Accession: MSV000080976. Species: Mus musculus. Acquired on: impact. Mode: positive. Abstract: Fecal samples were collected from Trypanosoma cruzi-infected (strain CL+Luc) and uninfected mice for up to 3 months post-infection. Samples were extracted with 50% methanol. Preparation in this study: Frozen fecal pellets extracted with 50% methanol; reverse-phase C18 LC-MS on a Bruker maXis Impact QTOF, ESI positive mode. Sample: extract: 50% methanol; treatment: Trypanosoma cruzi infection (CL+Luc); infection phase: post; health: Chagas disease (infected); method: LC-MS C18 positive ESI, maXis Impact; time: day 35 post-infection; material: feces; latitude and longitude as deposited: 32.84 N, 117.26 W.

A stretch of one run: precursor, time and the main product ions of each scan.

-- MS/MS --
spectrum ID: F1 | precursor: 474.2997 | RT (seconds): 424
       m/z       相対強度
   95.0896        453
  103.0793        367
  105.0724        320
  106.0773        237
  107.0936        278
  109.1059        492
  121.1065        385
  123.1207        435
  131.0741        468
  133.1067        326
  135.1197        551
  139.0298        468
  149.1010        305
  149.1354        412
  152.0378        483
  159.1203        278
  165.0958       1447
  191.1115        314
  194.1130        290
  201.0112        385
  203.1102        352
  230.1154        341
  231.1398        296
  259.1358        264
  281.1440        344
  431.2364        231
  438.2931       3135
  438.7929       1364
  439.2966        797
  471.2962        323
  471.3433        267
  474.3010      10000

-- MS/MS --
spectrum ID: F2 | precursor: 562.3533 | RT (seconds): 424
       m/z       相対強度
   99.0841         75
  103.0438        131
  117.0950        186
  131.0736        323
  132.0774         76
  133.1038         80
  161.1088         81
  161.1365         74
  175.1379        161
  201.0995         81
  233.1830         96
  242.2855         77
  259.1377        112
  353.2513         78
  355.2153        124
  367.3475         84
  371.2540         90
  405.2082        129
  497.3178         82
  526.3427        667
  526.8424        453
  527.3446        274
  533.3494        140
  533.8531        111
  544.2759        102
  546.3590         83
  559.3340        186
  560.3639        115
  562.3524      10000

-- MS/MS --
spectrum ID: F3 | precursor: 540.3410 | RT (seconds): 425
       m/z       相対強度
  103.0435        117
  103.0773         73
  117.0936        193
  131.0739        164
  135.1203        126
  142.9444         84
  149.1359         71
  160.0613         85
  172.0834         84
  175.1367        175
  242.2884        283
  325.1806         81
  361.1852        133
  371.2368         98
  419.2280        220
  475.3109         97
  477.2664        104
  478.2790         97
  504.3326        579
  504.8296        194
  505.3378        132
  511.3374        305
  511.8354        170
  519.3153         97
  521.3293         79
  535.3090        168
  537.3406         83
  538.3569        120
  538.4493         71
  540.3395      10000

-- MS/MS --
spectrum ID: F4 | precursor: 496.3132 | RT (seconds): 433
       m/z       相対強度
   81.0744        184
  116.0742        313
  133.1053        145
  155.0082        214
  165.0960        147
  184.0784        239
  331.1771        147
  355.1868        205
  357.2319        181
  447.2929        221
  467.3058        356
  467.8113        168
  477.3041        186
  493.2960        356
  494.2984        276
  494.3323        278
  496.3133      10000

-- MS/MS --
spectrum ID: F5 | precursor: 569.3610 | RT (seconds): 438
       m/z       相対強度
   87.0477        123
   99.0893         51
  117.0952        303
  142.9433         66
  157.1068         80
  165.0967        153
  175.1379        164
  233.1785         72
  313.2064         88
  361.1867        124
  419.2240        105
  447.2899         56
  477.2766         75
  533.3502        312
  533.8535        195
  534.3557        107
  535.3094        123
  540.3550        150
  540.8582         78
  541.3794         62
  567.3690         61
  567.4013         92
  569.3613      10000

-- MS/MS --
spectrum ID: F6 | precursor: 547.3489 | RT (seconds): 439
       m/z       相対強度
  103.0405        157
  104.1125         79
  117.0951        237
  131.0734        106
  173.1428         63
  175.1370        162
  233.1768         72
  236.0770        120
  255.1613         70
  313.2051        105
  317.1565         93
  371.2429         74
  375.2028        127
  433.2420        163
  447.1690         72
  487.2788        138
  491.2876        105
  505.3269        149
  511.3365        417
  511.8410        277
  512.3340        201
  518.3458        143
  518.8492        233
  544.3859         68
  545.3491        147
  547.3485      10000

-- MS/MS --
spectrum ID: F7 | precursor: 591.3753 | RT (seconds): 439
       m/z       相対強度
   99.0846         74
  115.0764         79
  117.0948        270
  131.0743        238
  148.0075         87
  151.0802        269
  163.1004         88
  175.1381        269
  201.1001         77
  234.1853         67
  255.1658         69
  289.1297         73
  299.1441         81
  301.1578        129
  343.1731         74
  347.1695        145
  405.2112        149
  463.2524        101
  521.2966        145
  555.3612        317
  555.8658        286
  556.3640        162
  562.3733        304
  562.8773        207
  563.3744        100
  579.3406        146
  589.3683        232
  589.4089        190
  591.3746      10000

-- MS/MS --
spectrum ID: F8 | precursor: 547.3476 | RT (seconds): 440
       m/z       相対強度
  103.0422         96
  117.0943        185
  133.1056         51
  157.1223         54
  161.0858         51
  175.1367        117
  184.0790        203
  233.1761         96
  236.0777         97
  313.2029         76
  341.3108         72
  345.2383         53
  371.2434         63
  375.2012        161
  433.2427        135
  487.2838        119
  491.2822        129
  505.3245         94
  511.3389        253
  511.8377        126
  518.3440        245
  518.8472        145
  519.3498         93
  523.3324        140
  544.3093         51
  545.3658        136
  547.3477      10000

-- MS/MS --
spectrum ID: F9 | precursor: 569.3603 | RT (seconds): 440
       m/z       相対強度
   87.0471         67
  103.0443        100
  117.0938        126
  131.0724        125
  147.0699        106
  165.0943        137
  175.1381        150
  233.1749         86
  242.2891         63
  303.1448        110
  313.2072         52
  331.2128         80
  361.1815        126
  389.2510         59
  419.2278         93
  475.2514         61
  477.2683        135
  488.3396         52
  505.2292         59
  529.3359         65
  533.3499        265
  533.8531        123
  534.3549         81
  535.3091         65
  540.3540        184
  540.8580        132
  541.3618         88
  566.3595         79
  567.3005         53
  567.3746         71
  569.3616      10000

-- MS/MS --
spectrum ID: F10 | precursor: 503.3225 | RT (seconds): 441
       m/z       相対強度
  122.0311        355
  131.0734        780
  163.1541        236
  230.1230        211
  451.2818        500
  461.2638        264
  467.3123       3809
  467.8127       2620
  468.3147        969
  468.8055        303
  500.3804       1096
  501.2537        222
  501.3542       3298
  503.3224      10000

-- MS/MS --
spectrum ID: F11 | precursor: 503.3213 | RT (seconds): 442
       m/z       相対強度
  122.0332        234
  131.0744        421
  467.3093       2888
  467.8131       1453
  468.3129        527
  500.3130        244
  500.3819        765
  501.3557      10000
  503.3222       5127

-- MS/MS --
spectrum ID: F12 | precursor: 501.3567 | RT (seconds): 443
       m/z       相対強度
  413.3036        155
  451.2881         81
  461.2738         86
  467.3120        760
  467.8143        298
  498.3683        401
  499.2858        127
  499.3774       2141
  501.3572      10000

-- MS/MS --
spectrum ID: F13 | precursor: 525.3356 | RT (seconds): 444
       m/z       相対強度
   86.0989        111
  104.1111        474
  109.1036        107
  117.0604        108
  117.0947        211
  125.0052        125
  135.1202        107
  175.1389        125
  184.0776       2317
  185.0783        160
  252.1333        111
  255.1547        110
  258.1160        154
  341.3084        366
  389.2154        122
  447.2618        167
  455.1458        121
  489.3234        217
  489.8275        144
  496.3349        510
  496.8340        351
  505.3012        195
  523.3217        114
  523.3871        114
  525.3361      10000

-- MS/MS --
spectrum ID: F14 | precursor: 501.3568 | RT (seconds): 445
       m/z       相対強度
  108.0856        130
  131.0741        107
  166.0933        113
  208.1017        131
  347.2591        138
  438.3040        110
  467.3105        812
  467.8181        307
  468.3126        202
  483.3439        152
  498.3626        345
  499.3763       2195
  501.3584      10000

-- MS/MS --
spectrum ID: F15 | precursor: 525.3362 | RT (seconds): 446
       m/z       相対強度
   86.0978        181
  104.1108        361
  125.0044        136
  133.1062        127
  142.9442        130
  184.0780       2203
  185.0818        124
  331.1740        142
  341.3104        503
  347.1798        127
  355.2181        124
  389.2231        197
  447.2568        206
  483.3834        139
  496.3311        364
  496.8376        342
  505.3106        228
  522.3282        128
  525.3366      10000

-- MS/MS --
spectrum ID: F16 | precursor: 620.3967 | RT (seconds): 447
       m/z       相対強度
  103.0800        132
  117.0959        310
  131.0748        862
  133.0859        112
  165.0944        145
  175.1388        239
  189.1126        111
  230.1223        109
  259.1524        153
  321.2417       1703
  322.2487        542
  323.2513        113
  327.1774        109
  353.2018        134
  357.2509        173
  371.2103        229
  405.2160        113
  555.3715        123
  584.3827       1647
  584.8864        892
  585.3874        744
  591.3871        113
  617.3948        457
  618.3998        127
  620.3967      10000

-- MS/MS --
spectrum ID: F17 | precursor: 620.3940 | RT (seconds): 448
       m/z       相対強度
  103.0425        117
  103.0766        157
  108.0916         95
  117.0946        272
  131.0743        797
  157.1055        147
  165.0937         88
  175.1381        304
  189.1150         96
  195.0069        129
  233.1797        119
  255.1596        126
  321.2414       1202
  322.2473        254
  323.2512         97
  353.2022        209
  357.2431        195
  371.2092        215
  463.2572        127
  523.3283        117
  540.0117         89
  584.3841       1070
  584.8873        710
  585.3851        292
  591.3892        165
  591.8926        155
  592.8947         99
  617.4059        361
  618.4053        171
  620.3950      10000

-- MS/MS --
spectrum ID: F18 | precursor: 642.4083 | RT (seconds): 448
       m/z       相対強度
  117.0948        374
  131.0734        475
  133.0927        108
  161.1365        108
  165.0952        742
  166.0973        154
  175.1356        197
  233.1797        181
  279.2303        106
  313.1952        134
  321.2438        385
  333.1511        154
  339.2290        192
  343.2258        410
  346.2737        654
  357.2354        367
  375.2349        104
  391.1951        151
  469.3672        611
  470.3628        296
  565.3177         89
  606.3965        551
  606.8539        172
  606.9015        434
  607.3882        133
  613.4104        154
  613.9010        195
  614.4078        127
  623.3652         99
  639.4596        114
  640.4827         89
  642.4082      10000

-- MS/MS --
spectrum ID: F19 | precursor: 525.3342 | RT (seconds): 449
       m/z       相対強度
  104.1116        989
  117.0932        248
  142.9416        271
  184.0756       4062
  185.0793        483
  341.3063       1119
  342.3155        352
  457.3329        486
  483.3816        251
  496.8306        672
  506.3627        372
  523.3424        375
  525.3336      10000

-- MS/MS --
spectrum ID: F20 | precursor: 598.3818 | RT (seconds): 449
       m/z       相対強度
  103.0814         98
  117.0938        305
  131.0745        528
  149.0997         65
  149.1361         80
  175.1408        117
  205.1992         83
  279.2314         92
  281.2478        103
  299.2577        211
  361.1941         69
  419.2247         79
  562.3734        608
  562.8715        370
  563.3759        185
  569.3716        197
  569.8699        181
  595.3781         91
  596.3727         84
  598.3821      10000

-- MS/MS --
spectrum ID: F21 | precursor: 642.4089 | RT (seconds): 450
       m/z       相対強度
   99.0850         75
  103.0441        103
  117.0947        304
  131.0754        274
  133.0870         72
  157.1240        121
  158.0793         78
  165.0961        243
  175.1378        300
  186.1288        108
  233.1773         87
  255.1612        121
  313.2037         97
  321.2408        172
  333.1577         81
  343.2287        211
  346.2762        191
  357.2290        164
  361.2263         72
  389.2520         78
  449.2420        111
  469.3701        471
  470.3443         68
  507.2765         95
  565.3207        195
  606.3984        228
  606.8925        215
  607.3984         76
  613.4052        177
  613.9056        169
  623.3649        124
  640.4017         79
  642.4086      10000

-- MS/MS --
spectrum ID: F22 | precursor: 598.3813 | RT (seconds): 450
       m/z       相対強度
   59.0563         63
  103.0437        148
  117.0948        251
  131.0717        161
  157.1074         62
  175.1376        154
  233.1778        103
  255.1543         54
  299.2628        108
  361.1859        249
  371.2439         95
  419.2212         60
  429.2841         64
  457.3343         56
  477.2729         63
  535.3136         85
  536.3159         56
  562.3742        343
  562.8746        266
  563.3752         67
  569.3853        179
  569.8821        130
  593.3516         78
  595.2838         89
  595.3561         85
  598.3820      10000

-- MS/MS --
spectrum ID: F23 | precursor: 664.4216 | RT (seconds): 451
       m/z       相対強度
   81.0733        112
   99.0840        204
  103.0436        129
  117.0935        201
  131.0718        211
  157.1270        145
  175.1367        293
  233.1706        191
  313.2010        143
  319.1403        138
  343.2246        115
  493.2615        178
  603.4188        131
  609.3400        162
  612.4293        138
  628.3757        283
  628.8953        244
  629.4230        161
  635.4294        116
  635.9089        153
  643.4165        139
  661.3798        123
  661.4657        359
  662.4001        513
  664.4218      10000

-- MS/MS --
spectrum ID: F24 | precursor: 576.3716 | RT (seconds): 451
       m/z       相対強度
   87.0479        148
  103.0407        163
  108.0906        127
  117.0941        323
  131.0751        117
  157.1247        102
  175.1348        284
  313.2025         82
  318.1667         74
  371.2412         97
  375.2034        217
  429.2765         64
  433.2395         77
  491.2764         61
  540.3563        352
  540.8618        160
  541.3596        111
  547.3714        274
  547.8691        177
  549.3137         62
  573.3589         61
  573.4069         92
  576.3694      10000

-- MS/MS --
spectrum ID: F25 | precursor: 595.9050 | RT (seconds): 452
       m/z       相対強度
  103.0440       4500
  104.0470       1860
  108.0902       2703
  115.0798       3059
  117.0958      10000
  131.0777       2168
  175.0579       2217
  175.1368       6895
  186.1282       2622
  193.0663       1990
  233.1769       2460
  255.1598       2913
  285.1185       1602
  303.1464       2524
  313.2020       3413
  331.2178       2087
  361.1873       2023
  371.2414       2185
  389.2516       4304
  419.2210       3496
  477.2714       3059
  535.3121       3074
  536.3139       1619
  562.3711       6118
  562.8754       2281
  563.3661       2201
  569.3813       9209
  569.8743       5435
  592.4097       1958
  593.3564       3591
  594.3533       2379

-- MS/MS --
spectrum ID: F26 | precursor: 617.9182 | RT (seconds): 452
       m/z       相対強度
   99.0843       2551
  103.0425       3977
  117.0955      10000
  131.0723       2181
  157.1068       3523
  163.1008       1997
  165.0948       1744
  175.1153       1477
  175.1374       5908
  215.1754       1410
  233.1787       3608
  255.1585       1510
  289.1275       1946
  313.2020       1443
  321.2443       2600
  347.1691       2266
  371.2424       1661
  405.2130       3054
  463.2553       2534
  579.3391       2047
  584.3850       7314
  584.8946       3354
  591.3954       5889
  591.8877       2013
  614.4086       6343
  614.9088       3860
  615.3782       2954
  615.4229       2097
  616.3428       6831
  616.3871       2467

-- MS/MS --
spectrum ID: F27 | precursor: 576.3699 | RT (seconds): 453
       m/z       相対強度
   87.0492        116
   99.0853         59
  103.0420         60
  117.0949        236
  131.0744         69
  157.1257         60
  161.0843         50
  175.1341        200
  233.1755         82
  259.1180         60
  276.0655         52
  313.2023         92
  317.1609         80
  375.2014         78
  389.2519         74
  433.2458         75
  447.2964         52
  491.2833        108
  540.3585        175
  540.8635         79
  547.3658        265
  547.8669        149
  548.3589         82
  549.3244         92
  573.3218         69
  573.3686         72
  576.3690      10000

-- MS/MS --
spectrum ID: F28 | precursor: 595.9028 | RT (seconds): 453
       m/z       相対強度
   99.0855       1670
  103.0428       4587
  117.0944      10000
  123.0497       2302
  131.0751       2708
  157.1065       1494
  157.1302       1951
  175.0597       1511
  175.1396       4587
  176.1437       1564
  205.1070       1740
  233.1791       4094
  255.1609       2250
  291.2168       1793
  303.1443       3567
  313.2034       2338
  331.2086       3093
  361.1880       4429
  371.2413       1494
  389.2511       1775
  419.2294       2988
  447.2889       2021
  477.2673       4077
  478.2741       1705
  535.3048       4500
  562.3833       4604
  562.8763       2917
  569.3811       5132
  569.8799       5552
  592.3890       6133
  592.8973       1740
  593.3535       6694
  593.4067       2162
  594.3651       2407

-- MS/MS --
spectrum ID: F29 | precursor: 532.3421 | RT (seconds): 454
       m/z       相対強度
  131.0735        494
  142.9409        170
  175.1385        290
  223.1297        187
  259.1429        221
  331.2111        234
  403.2356        190
  487.3241        200
  496.2496        190
  496.3334       3945
  496.8311       1925
  497.3371        745
  497.8387        190
  498.3347        200
  532.3427      10000

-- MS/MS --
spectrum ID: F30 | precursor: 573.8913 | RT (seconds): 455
       m/z       相対強度
   87.0485       1565
  103.0441       3347
  115.0781       2119
  117.0942       8853
  131.0752       2218
  133.0909       2139
  175.1384       6235
  216.1033       1722
  233.1789       2218
  276.0686       1980
  313.2061       1624
  317.1612       2732
  375.2040       5229
  389.2527       1763
  433.2419       4138
  491.2830       3821
  492.3069       1544
  540.3557       5229
  540.8633       2396
  541.3696       1881
  545.3748       1921
  547.3662      10000
  547.8650       2515
  549.3217       2952
  570.3724       2634
  571.3736       1821
  572.3452       2198
